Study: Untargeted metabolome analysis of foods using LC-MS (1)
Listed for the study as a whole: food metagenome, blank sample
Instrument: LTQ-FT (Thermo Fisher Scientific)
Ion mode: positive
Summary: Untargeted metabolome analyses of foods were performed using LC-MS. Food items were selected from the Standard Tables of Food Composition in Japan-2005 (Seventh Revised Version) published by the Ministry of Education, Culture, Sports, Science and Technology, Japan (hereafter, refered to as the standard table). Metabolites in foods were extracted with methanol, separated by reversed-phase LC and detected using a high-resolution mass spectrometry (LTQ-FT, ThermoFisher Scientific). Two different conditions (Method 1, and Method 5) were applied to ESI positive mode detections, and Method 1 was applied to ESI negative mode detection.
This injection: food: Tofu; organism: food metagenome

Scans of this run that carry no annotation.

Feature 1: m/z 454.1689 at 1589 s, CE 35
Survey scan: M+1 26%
Dominant (over 30%): [289.067]
Minor (up to 10%): [227.203 244.090 322.000 363.892 418.265 426.677 437.281 439.653 444.703]

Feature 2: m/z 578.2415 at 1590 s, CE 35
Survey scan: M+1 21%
Dominant (over 30%): [377.137 394.986 412.814]
Intermediate (10 to 30%): [275.258 306.998]
Minor (up to 10%): [240.748 251.049 359.249 413.465 560.121]

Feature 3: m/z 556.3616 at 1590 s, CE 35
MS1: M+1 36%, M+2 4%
Dominant (over 30%): [391.368 392.234 407.379 443.496]
Intermediate (10 to 30%): [249.094 366.920 442.189 520.805 533.195 548.171]

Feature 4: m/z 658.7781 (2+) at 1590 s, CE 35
Dominant (over 30%): [474.648 599.942 608.917]
Intermediate (10 to 30%): [475.341 539.337 628.490 642.126 650.436]
Minor (up to 10%): [414.782 651.174]

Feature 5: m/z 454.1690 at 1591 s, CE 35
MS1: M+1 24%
Dominant (over 30%): [288.938]
Intermediate (10 to 30%): [207.133 207.939 323.298 355.915 411.189]
Minor (up to 10%): [271.255 308.150 331.281 436.840]

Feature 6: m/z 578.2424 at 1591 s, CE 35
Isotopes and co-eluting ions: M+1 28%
Dominant (over 30%): [377.084 395.104 413.058]
Minor (up to 10%): [275.221 288.913 293.163 306.979 359.147 495.124 559.223]

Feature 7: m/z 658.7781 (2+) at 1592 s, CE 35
Dominant (over 30%): [474.714 475.387 608.795 628.385]
Intermediate (10 to 30%): [424.120 457.710 599.740 609.510 629.000 650.492]

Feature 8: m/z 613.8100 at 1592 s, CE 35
Dominant (over 30%): [448.445 564.927 596.008]
Intermediate (10 to 30%): [294.213 433.452 476.891 484.082 487.284 537.254 547.896]

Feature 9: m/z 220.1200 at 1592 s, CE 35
Dominant (over 30%): [202.108]
Intermediate (10 to 30%): [89.963 184.100]
Minor (up to 10%): [72.011 115.937 173.841]

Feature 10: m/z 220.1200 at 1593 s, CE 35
Dominant (over 30%): [202.131]
Intermediate (10 to 30%): [89.958 184.100]
Minor (up to 10%): [115.896 174.009]

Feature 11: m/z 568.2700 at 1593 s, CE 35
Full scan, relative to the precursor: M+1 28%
Dominant (over 30%): [149.847 165.949 403.049 476.159 486.722 521.945 549.368]
Intermediate (10 to 30%): [222.996 388.252 504.458]

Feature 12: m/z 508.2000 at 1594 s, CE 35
Dominant (over 30%): [166.127]
Intermediate (10 to 30%): [268.770 342.331 343.273 395.112 489.964]
Minor (up to 10%): [325.275 328.045 467.339 496.784]

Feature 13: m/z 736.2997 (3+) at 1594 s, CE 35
Dominant (over 30%): [1972.882 1987.052]
Intermediate (10 to 30%): [788.939 1887.256 1960.046 1970.274 1972.256 1974.843 1984.198 1997.460]

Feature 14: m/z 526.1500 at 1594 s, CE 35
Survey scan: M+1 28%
Dominant (over 30%): [459.153]
Intermediate (10 to 30%): [166.041 203.102 419.490 490.154 498.768 508.336 519.801]
Minor (up to 10%): [410.867 453.378]

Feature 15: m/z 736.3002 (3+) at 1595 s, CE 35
Dominant (over 30%): [788.971 789.646 982.226 1963.283 1995.966]
Intermediate (10 to 30%): [917.720 1935.831 1949.106 1977.018 1982.066]

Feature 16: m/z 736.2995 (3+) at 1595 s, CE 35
Dominant (over 30%): [789.182 853.299 981.968 1940.114 1985.801]
Intermediate (10 to 30%): [917.523 982.639 1897.094 1988.347 1995.325]

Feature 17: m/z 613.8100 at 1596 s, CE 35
Dominant (over 30%): [345.340 371.992 447.168 448.231 451.007 461.526 482.369 484.861 595.470 601.798]

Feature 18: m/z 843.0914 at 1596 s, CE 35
Dominant (over 30%): [336.410 513.857 559.689 644.954 730.550 760.370 772.888 796.126]
Intermediate (10 to 30%): [643.962 678.980]

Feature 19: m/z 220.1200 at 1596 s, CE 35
Dominant (over 30%): [202.031]
Intermediate (10 to 30%): [89.970 183.981]
Minor (up to 10%): [115.932 174.005]

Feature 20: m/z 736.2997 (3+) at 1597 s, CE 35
Dominant (over 30%): [789.122 982.239 1935.176 1998.824]
Intermediate (10 to 30%): [724.737 844.438 853.241 917.775 1915.611 1978.049]

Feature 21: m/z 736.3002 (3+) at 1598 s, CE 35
Dominant (over 30%): [724.668 788.995 789.614 853.180 981.996 982.625 1990.835 1995.510]
Intermediate (10 to 30%): [917.464 1956.245]

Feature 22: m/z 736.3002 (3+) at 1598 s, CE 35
Dominant (over 30%): [789.196 982.276]
Intermediate (10 to 30%): [631.299 724.702 790.165 844.694 852.849 853.479 917.688 983.244]

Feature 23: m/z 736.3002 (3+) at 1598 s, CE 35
Dominant (over 30%): [789.331 790.084 853.333 982.705 1944.355 1974.207 1996.635]
Intermediate (10 to 30%): [724.901 917.901 918.799]

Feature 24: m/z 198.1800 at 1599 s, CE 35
Dominant (over 30%): [81.024 83.033 94.964 96.961 100.036 114.083 121.035 155.167 156.934 179.793]

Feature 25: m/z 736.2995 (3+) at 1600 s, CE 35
Dominant (over 30%): [788.928 789.712 853.648 917.798 982.226 1937.371 1972.509 1976.995 1988.722]
Intermediate (10 to 30%): [853.016]

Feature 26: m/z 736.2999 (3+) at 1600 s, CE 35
Dominant (over 30%): [789.188 853.259 982.190]
Intermediate (10 to 30%): [724.928 790.086 917.461 918.248 983.031]
Minor (up to 10%): [631.189 1992.748]

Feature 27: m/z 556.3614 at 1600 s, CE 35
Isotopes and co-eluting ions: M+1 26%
Dominant (over 30%): [391.026 537.978 548.084]
Intermediate (10 to 30%): [166.209 373.328 464.364 471.098 513.215 534.345]
Minor (up to 10%): [261.029]

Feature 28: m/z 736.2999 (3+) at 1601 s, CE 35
Dominant (over 30%): [789.280 790.090 853.556 918.135 982.474]
Intermediate (10 to 30%): [676.880 725.387 983.222 1932.019 1947.812]

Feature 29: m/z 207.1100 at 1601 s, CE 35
Dominant (over 30%): [132.935 145.076 151.074]
Intermediate (10 to 30%): [178.800 188.962]
Minor (up to 10%): [100.871 160.945 163.022 165.079 165.921]

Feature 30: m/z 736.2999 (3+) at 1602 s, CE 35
Dominant (over 30%): [789.235 982.232]
Intermediate (10 to 30%): [676.626 724.605 790.174 853.215 917.683 983.192 1894.663 1979.534]

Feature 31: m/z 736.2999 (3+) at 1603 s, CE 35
Dominant (over 30%): [789.229 790.166 853.299 982.335]
Intermediate (10 to 30%): [724.740 844.657 854.302 917.732 918.709 983.055]

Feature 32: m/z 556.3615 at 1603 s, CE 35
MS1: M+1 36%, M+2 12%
Dominant (over 30%): [391.048 394.327 459.686 510.684 533.186]
Intermediate (10 to 30%): [227.135 418.178 440.357 519.555 528.225]

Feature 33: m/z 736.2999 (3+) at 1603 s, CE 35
Dominant (over 30%): [789.369 790.124 918.586 983.105]
Intermediate (10 to 30%): [725.182 853.806 982.485 983.718 1955.574 1969.567]

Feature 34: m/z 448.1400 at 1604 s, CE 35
Dominant (over 30%): [193.094 319.103]
Intermediate (10 to 30%): [301.105 322.155]
Minor (up to 10%): [359.192 393.733 395.453 430.084 435.056 436.374]

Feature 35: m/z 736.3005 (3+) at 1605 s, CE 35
Dominant (over 30%): [789.707 853.813 982.900]
Intermediate (10 to 30%): [725.375 790.647 918.232 918.850 1921.764 1968.591]
Minor (up to 10%): [677.635]

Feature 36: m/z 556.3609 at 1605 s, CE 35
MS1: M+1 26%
Dominant (over 30%): [391.195]
Intermediate (10 to 30%): [356.090 470.047 510.104 514.069 532.075 534.836 539.003 548.439]
Minor (up to 10%): [530.026]

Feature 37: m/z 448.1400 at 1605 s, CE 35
Dominant (over 30%): [193.024 319.113 322.135]
Intermediate (10 to 30%): [301.175 425.216 429.847]
Minor (up to 10%): [158.041 176.177 318.327 422.130]

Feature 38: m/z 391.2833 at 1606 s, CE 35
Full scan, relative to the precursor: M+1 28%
Dominant (over 30%): [149.023 166.938 227.131 278.982 279.972]
Intermediate (10 to 30%): [165.945 168.006 261.851 347.809 375.358]

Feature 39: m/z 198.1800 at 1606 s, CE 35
Dominant (over 30%): [68.937 80.982 97.000 106.930 121.089 125.110 128.027 180.040]
Intermediate (10 to 30%): [111.000 181.190]

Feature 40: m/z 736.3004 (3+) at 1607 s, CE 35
Dominant (over 30%): [789.376 790.083 854.092 918.348 982.895]
Intermediate (10 to 30%): [845.620 853.371 983.645 1966.094 1985.247]

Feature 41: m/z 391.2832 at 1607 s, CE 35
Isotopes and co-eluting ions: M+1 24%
Dominant (over 30%): [148.925 167.004 168.000 261.719 279.113 280.055 287.984 320.993 348.143]
Intermediate (10 to 30%): [150.021]

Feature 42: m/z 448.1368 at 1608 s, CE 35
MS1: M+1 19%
Dominant (over 30%): [193.062 319.094 322.145]
Intermediate (10 to 30%): [301.106 430.303]
Minor (up to 10%): [222.973 272.229 372.214 407.135 412.118]

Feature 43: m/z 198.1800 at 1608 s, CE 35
Dominant (over 30%): [83.009 95.045 111.045 120.884]
Intermediate (10 to 30%): [69.058 81.009 97.075 106.963 139.164 181.180]

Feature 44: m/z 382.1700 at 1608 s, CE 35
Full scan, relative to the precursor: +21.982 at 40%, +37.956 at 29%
Dominant (over 30%): [220.142]
Intermediate (10 to 30%): [253.078]
Minor (up to 10%): [202.014 266.210 336.008 340.977 364.432 367.730]

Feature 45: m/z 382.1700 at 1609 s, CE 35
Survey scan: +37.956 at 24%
Dominant (over 30%): [220.051]
Intermediate (10 to 30%): [253.310]
Minor (up to 10%): [202.015 321.080 364.170]

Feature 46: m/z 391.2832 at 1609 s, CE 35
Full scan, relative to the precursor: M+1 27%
Dominant (over 30%): [149.037 166.871 279.062 280.155]
Intermediate (10 to 30%): [150.049 247.182 261.179 261.866 374.088 375.168]

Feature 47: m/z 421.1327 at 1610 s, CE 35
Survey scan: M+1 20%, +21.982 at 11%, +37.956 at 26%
Dominant (over 30%): [289.075 403.035]
Intermediate (10 to 30%): [126.968 258.967 380.295]
Minor (up to 10%): [242.160 331.895 378.201 378.957 414.367]

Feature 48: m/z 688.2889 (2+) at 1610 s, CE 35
Dominant (over 30%): [615.466 624.458 670.868 679.695 945.364 1247.643]
Intermediate (10 to 30%): [656.579 666.334 1031.412 1248.633]

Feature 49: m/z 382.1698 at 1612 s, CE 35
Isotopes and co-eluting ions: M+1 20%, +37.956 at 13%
Dominant (over 30%): [220.151]
Minor (up to 10%): [202.111 253.017 364.203]

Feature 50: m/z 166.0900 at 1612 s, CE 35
Dominant (over 30%): [119.931]
Intermediate (10 to 30%): [148.983]

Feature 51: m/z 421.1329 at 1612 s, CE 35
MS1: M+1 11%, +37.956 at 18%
Dominant (over 30%): [289.080]
Intermediate (10 to 30%): [232.288]
Minor (up to 10%): [127.128 241.923 285.918 375.021 379.238 379.977 403.208 411.766]

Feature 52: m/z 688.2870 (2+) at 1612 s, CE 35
Dominant (over 30%): [616.101 671.052 679.602 1132.523 1247.671]
Intermediate (10 to 30%): [588.966 615.157 624.355 666.255 1248.560]

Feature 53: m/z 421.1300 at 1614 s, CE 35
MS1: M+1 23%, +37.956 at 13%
Dominant (over 30%): [126.885 288.967 380.120 410.031]
Intermediate (10 to 30%): [358.673 374.679 378.357 383.731 402.692 412.814]

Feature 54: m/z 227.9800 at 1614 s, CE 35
Dominant (over 30%): [186.845]
Minor (up to 10%): [138.910 167.995 182.050 200.165 209.009 210.098]

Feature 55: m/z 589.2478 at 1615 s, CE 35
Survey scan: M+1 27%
Dominant (over 30%): [409.205 427.167 428.167 463.391 479.094 529.288 531.084 570.885]
Intermediate (10 to 30%): [379.870 571.530]

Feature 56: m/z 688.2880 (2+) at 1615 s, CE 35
Dominant (over 30%): [580.695 615.425 616.072 665.996 666.903 670.692 679.249 679.860 728.102 809.524]

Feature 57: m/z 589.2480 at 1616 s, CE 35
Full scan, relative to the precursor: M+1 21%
Dominant (over 30%): [409.301 426.836 434.959 540.381 549.014 563.481 571.112]
Intermediate (10 to 30%): [463.489 472.497 477.254]

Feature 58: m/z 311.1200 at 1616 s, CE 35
Dominant (over 30%): [182.027]
Intermediate (10 to 30%): [165.047]
Minor (up to 10%): [135.952 247.994 293.233 294.237]

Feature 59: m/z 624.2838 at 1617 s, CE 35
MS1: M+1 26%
Dominant (over 30%): [370.914 588.963 604.609 607.308]
Intermediate (10 to 30%): [264.950 567.325 595.238 596.689 605.949]
Minor (up to 10%): [440.008]

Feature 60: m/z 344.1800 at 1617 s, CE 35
Dominant (over 30%): [210.979]
Intermediate (10 to 30%): [183.197]
Minor (up to 10%): [211.918 246.836 300.181 326.300 327.284]

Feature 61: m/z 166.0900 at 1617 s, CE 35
Dominant (over 30%): [119.962]
Minor (up to 10%): [148.906]

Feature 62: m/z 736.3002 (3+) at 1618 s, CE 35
Dominant (over 30%): [789.122 982.196]
Intermediate (10 to 30%): [724.476 852.956 917.481 1821.170 1981.480 1985.986 1998.850]
Minor (up to 10%): [676.588]

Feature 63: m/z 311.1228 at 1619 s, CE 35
Dominant (over 30%): [182.047]
Intermediate (10 to 30%): [165.058]
Minor (up to 10%): [135.952 294.183]

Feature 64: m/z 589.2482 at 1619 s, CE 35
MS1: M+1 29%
Dominant (over 30%): [265.161 409.233 446.204 463.289 540.101 567.376 579.063]
Intermediate (10 to 30%): [445.293 498.674 571.084]

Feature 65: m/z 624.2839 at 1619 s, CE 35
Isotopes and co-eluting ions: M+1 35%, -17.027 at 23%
Dominant (over 30%): [370.813 409.040 570.777 588.605 589.292 591.938]
Intermediate (10 to 30%): [413.835 593.350 606.349 614.763]

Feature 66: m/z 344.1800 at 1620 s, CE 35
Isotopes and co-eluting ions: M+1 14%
Dominant (over 30%): [183.070 211.065]
Minor (up to 10%): [243.274 247.258 326.040 327.086 335.912 338.192]

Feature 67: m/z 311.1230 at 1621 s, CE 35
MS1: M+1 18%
Dominant (over 30%): [182.055]
Intermediate (10 to 30%): [165.059]
Minor (up to 10%): [136.035 146.983 248.169 293.070 294.121]

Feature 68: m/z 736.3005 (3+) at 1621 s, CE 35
Dominant (over 30%): [789.174 982.216 1910.453 1954.990 1961.816 1968.012]
Intermediate (10 to 30%): [789.995 853.331 1992.642 1996.710]

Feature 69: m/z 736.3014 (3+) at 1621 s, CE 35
Dominant (over 30%): [788.976 1942.859 1958.037 1964.674]
Intermediate (10 to 30%): [789.583 982.230 1914.849 1978.173 1979.251 1992.341]

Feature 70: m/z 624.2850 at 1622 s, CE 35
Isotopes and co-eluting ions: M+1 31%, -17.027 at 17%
Dominant (over 30%): [440.279 588.671 606.719 608.201]
Intermediate (10 to 30%): [348.096 495.280 505.344 510.227 569.754 581.735]

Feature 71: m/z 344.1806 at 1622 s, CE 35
Dominant (over 30%): [183.154 211.071]
Minor (up to 10%): [247.217 326.203 327.268]

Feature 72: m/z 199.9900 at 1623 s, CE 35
Dominant (over 30%): [158.897]
Intermediate (10 to 30%): [182.031]
Minor (up to 10%): [111.988 128.941 139.934 154.122 164.043]

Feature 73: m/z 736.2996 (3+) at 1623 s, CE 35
Dominant (over 30%): [789.205 982.107 1969.322 1983.658 1997.845]
Intermediate (10 to 30%): [676.480 853.286 917.668 1955.592 1967.900]

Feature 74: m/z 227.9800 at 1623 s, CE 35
Dominant (over 30%): [186.851]
Minor (up to 10%): [139.055 156.155 182.088 200.050 207.069 210.034]

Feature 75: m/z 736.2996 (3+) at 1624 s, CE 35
Dominant (over 30%): [789.096 1932.683 1941.513 1967.637 1979.065]
Intermediate (10 to 30%): [853.189 982.736 1926.268 1992.312 1994.214]

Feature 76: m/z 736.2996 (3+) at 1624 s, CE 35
Dominant (over 30%): [789.130 917.962 982.329 1905.759 1986.154 1996.800]
Intermediate (10 to 30%): [853.233 1955.409 1988.494 1990.172]

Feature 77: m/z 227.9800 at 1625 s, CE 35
Dominant (over 30%): [138.985 155.892 181.996 200.047 209.987]
Intermediate (10 to 30%): [154.005 209.135 210.998]
Minor (up to 10%): [167.874 171.808]

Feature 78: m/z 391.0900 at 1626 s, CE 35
Dominant (over 30%): [149.047 167.028 279.041]
Intermediate (10 to 30%): [181.100 260.136 260.950 372.750]
Minor (up to 10%): [292.160 355.034 361.358]

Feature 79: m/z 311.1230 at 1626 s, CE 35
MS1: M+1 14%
Dominant (over 30%): [181.970 183.099]
Intermediate (10 to 30%): [165.005 166.058 295.191]
Minor (up to 10%): [135.999 136.969 271.015 294.002]

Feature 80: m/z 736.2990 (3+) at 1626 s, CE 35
Dominant (over 30%): [724.737 789.162 982.112 1848.456 1913.896 1984.600]
Intermediate (10 to 30%): [852.986 1949.337 1986.974 1989.888]

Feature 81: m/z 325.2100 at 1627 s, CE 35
Dominant (over 30%): [269.159]
Intermediate (10 to 30%): [268.116]
Minor (up to 10%): [212.789 297.356 307.052]

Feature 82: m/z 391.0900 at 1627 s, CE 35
Dominant (over 30%): [148.949 166.970 278.924]
Intermediate (10 to 30%): [180.941 372.939]
Minor (up to 10%): [261.154 292.213 342.687 345.343 374.359]

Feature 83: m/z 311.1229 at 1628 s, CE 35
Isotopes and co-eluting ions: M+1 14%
Dominant (over 30%): [182.010 183.078]
Intermediate (10 to 30%): [165.052 166.015 295.188]
Minor (up to 10%): [136.054 137.097 146.871 249.024 294.031]

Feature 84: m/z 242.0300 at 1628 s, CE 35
Dominant (over 30%): [200.947]
Intermediate (10 to 30%): [210.125 224.187]
Minor (up to 10%): [123.043 144.096 162.862 164.116 223.126 225.161 232.748]

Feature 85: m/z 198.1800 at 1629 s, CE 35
Dominant (over 30%): [82.966 95.029 96.976 106.911 109.140 121.048 125.089 156.202 156.936 163.145]

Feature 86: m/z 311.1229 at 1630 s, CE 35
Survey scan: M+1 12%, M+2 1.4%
Dominant (over 30%): [182.009 183.077]
Intermediate (10 to 30%): [165.034 166.053 295.205]
Minor (up to 10%): [136.006 249.071 266.150 293.963]

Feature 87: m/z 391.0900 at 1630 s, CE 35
Dominant (over 30%): [148.904 278.929]
Intermediate (10 to 30%): [166.890 181.033 372.694]
Minor (up to 10%): [199.046 344.866 357.854]

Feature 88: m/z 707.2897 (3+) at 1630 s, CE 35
Dominant (over 30%): [745.618 874.138 938.430 939.081 1990.852 1999.845]
Intermediate (10 to 30%): [695.397 1959.019 1984.296 1985.731]

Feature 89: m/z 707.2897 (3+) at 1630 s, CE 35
Dominant (over 30%): [745.733 809.735 939.246]
Intermediate (10 to 30%): [800.938 874.058 874.703 938.520 1981.885 1992.705 1997.573]

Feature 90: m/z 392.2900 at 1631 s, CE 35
Dominant (over 30%): [148.990 168.052 262.000 279.025 328.072 370.426]
Intermediate (10 to 30%): [261.303 280.265 330.989 344.954]

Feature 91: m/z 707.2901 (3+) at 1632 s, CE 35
Dominant (over 30%): [745.609 874.135 938.944 1942.505 1959.625 1991.233]
Intermediate (10 to 30%): [800.830 809.415 810.043 1940.727]

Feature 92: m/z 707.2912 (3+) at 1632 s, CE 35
Dominant (over 30%): [745.592 874.176 938.719]
Intermediate (10 to 30%): [801.000 809.403 810.230 929.811 1901.738 1907.611 1990.270]

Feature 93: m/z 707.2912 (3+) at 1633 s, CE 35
Dominant (over 30%): [745.642 809.672 939.183 1935.649]
Intermediate (10 to 30%): [695.673 746.616 874.164 938.440 1908.448 1953.965]

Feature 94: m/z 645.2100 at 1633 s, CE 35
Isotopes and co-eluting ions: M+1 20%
Dominant (over 30%): [483.236 516.049 587.459]
Intermediate (10 to 30%): [262.962 497.036 498.271 591.176 592.543 615.034]
Minor (up to 10%): [491.963]

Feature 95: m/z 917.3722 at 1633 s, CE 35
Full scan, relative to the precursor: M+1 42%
Dominant (over 30%): [311.274 354.965 456.389 639.268 702.617]
Intermediate (10 to 30%): [370.877 571.269 796.850]

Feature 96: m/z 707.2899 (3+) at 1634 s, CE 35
Dominant (over 30%): [745.627 809.783 874.174 938.746 1950.497]
Intermediate (10 to 30%): [695.564 929.912 1896.793 1964.266 1985.134]

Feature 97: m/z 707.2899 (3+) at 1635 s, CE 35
Dominant (over 30%): [1983.878]
Intermediate (10 to 30%): [745.644 1988.344 1994.399]
Minor (up to 10%): [809.690 874.225 938.757 1920.842 1973.037 1995.382]

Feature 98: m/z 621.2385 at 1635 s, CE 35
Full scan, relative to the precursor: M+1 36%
Dominant (over 30%): [311.134 557.529 583.790 602.674]
Intermediate (10 to 30%): [474.154 540.432]
Minor (up to 10%): [282.169 428.729]

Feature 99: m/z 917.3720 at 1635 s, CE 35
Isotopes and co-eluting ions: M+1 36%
Dominant (over 30%): [751.394 824.839 892.153]
Intermediate (10 to 30%): [636.907]

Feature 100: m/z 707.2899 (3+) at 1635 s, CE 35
Dominant (over 30%): [1923.343 1939.532 1958.985 1963.181 1971.487 1989.742 1999.182]
Intermediate (10 to 30%): [1851.602 1966.349 1998.530]

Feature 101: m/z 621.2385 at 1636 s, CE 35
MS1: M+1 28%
Dominant (over 30%): [311.173 437.084]
Intermediate (10 to 30%): [473.663 603.420]
Minor (up to 10%): [202.015 203.233 455.925 513.084 619.375]

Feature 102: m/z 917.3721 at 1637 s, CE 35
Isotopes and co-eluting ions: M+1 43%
Dominant (over 30%): [553.278 729.327]

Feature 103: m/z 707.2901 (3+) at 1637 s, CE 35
Dominant (over 30%): [745.680 938.703 1893.842 1942.624 1959.092 1985.613 1989.810 1994.291 1996.493]
Intermediate (10 to 30%): [939.550]

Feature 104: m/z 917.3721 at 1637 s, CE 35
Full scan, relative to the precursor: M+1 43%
Dominant (over 30%): [347.070 526.063 792.761]

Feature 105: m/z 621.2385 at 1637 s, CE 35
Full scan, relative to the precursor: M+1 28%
Dominant (over 30%): [311.077 312.252 572.458 586.431 588.680 601.304 603.699]
Intermediate (10 to 30%): [462.398 542.255 579.266]

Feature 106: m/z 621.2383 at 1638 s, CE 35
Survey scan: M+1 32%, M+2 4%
Dominant (over 30%): [311.087 320.285 330.921]
Intermediate (10 to 30%): [181.985 322.388]

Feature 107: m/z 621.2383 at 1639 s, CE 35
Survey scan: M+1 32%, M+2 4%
Dominant (over 30%): [311.098 312.143 593.442 602.951 607.010 611.562]
Intermediate (10 to 30%): [457.249 602.021 604.165]
Minor (up to 10%): [586.126]

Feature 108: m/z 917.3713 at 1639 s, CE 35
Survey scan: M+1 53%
Dominant (over 30%): [382.415 771.205 900.356]
Intermediate (10 to 30%): [365.411 701.826 729.117]

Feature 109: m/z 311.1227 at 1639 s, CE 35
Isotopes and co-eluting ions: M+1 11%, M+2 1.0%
Dominant (over 30%): [182.011 182.995 184.013]
Intermediate (10 to 30%): [165.076 166.054 167.032 294.890 296.157]
Minor (up to 10%): [135.989 137.021]

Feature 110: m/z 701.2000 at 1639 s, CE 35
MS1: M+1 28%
Dominant (over 30%): [209.831 586.403]
Intermediate (10 to 30%): [184.974]

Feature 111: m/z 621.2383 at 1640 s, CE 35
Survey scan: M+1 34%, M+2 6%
Dominant (over 30%): [311.030 583.630 584.614 606.383]
Intermediate (10 to 30%): [312.038 432.156]
Minor (up to 10%): [446.049 514.108 601.901 604.193]

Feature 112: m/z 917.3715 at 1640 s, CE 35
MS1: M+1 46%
Dominant (over 30%): [381.260 751.039 767.586]
Intermediate (10 to 30%): [873.662]

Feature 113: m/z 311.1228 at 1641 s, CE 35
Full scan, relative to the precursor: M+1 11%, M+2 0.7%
Dominant (over 30%): [181.971 183.043 183.987]
Intermediate (10 to 30%): [165.024 165.993 167.045 296.171]
Minor (up to 10%): [136.020 137.087 294.960]

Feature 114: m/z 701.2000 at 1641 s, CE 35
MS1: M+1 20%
Dominant (over 30%): [678.577 679.870]
Intermediate (10 to 30%): [424.986 514.997 533.964 539.596 551.634 613.631 656.460 691.099]

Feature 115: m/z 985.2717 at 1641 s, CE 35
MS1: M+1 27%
Dominant (over 30%): [674.085 675.464]
Intermediate (10 to 30%): [958.986]

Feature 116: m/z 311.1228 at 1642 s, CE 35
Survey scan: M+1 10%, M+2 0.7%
Dominant (over 30%): [181.990]
Intermediate (10 to 30%): [165.071]
Minor (up to 10%): [135.998 293.100 294.209]

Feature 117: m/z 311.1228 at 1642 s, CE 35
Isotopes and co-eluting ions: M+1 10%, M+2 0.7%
Dominant (over 30%): [182.021 183.003 184.002]
Intermediate (10 to 30%): [165.006 166.031 167.047 296.202]
Minor (up to 10%): [136.045 250.094 295.217]

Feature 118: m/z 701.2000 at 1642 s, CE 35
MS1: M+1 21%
Dominant (over 30%): [469.373 614.301 646.117 663.366 670.839 684.999]
Intermediate (10 to 30%): [497.309 577.424 600.503 670.210]
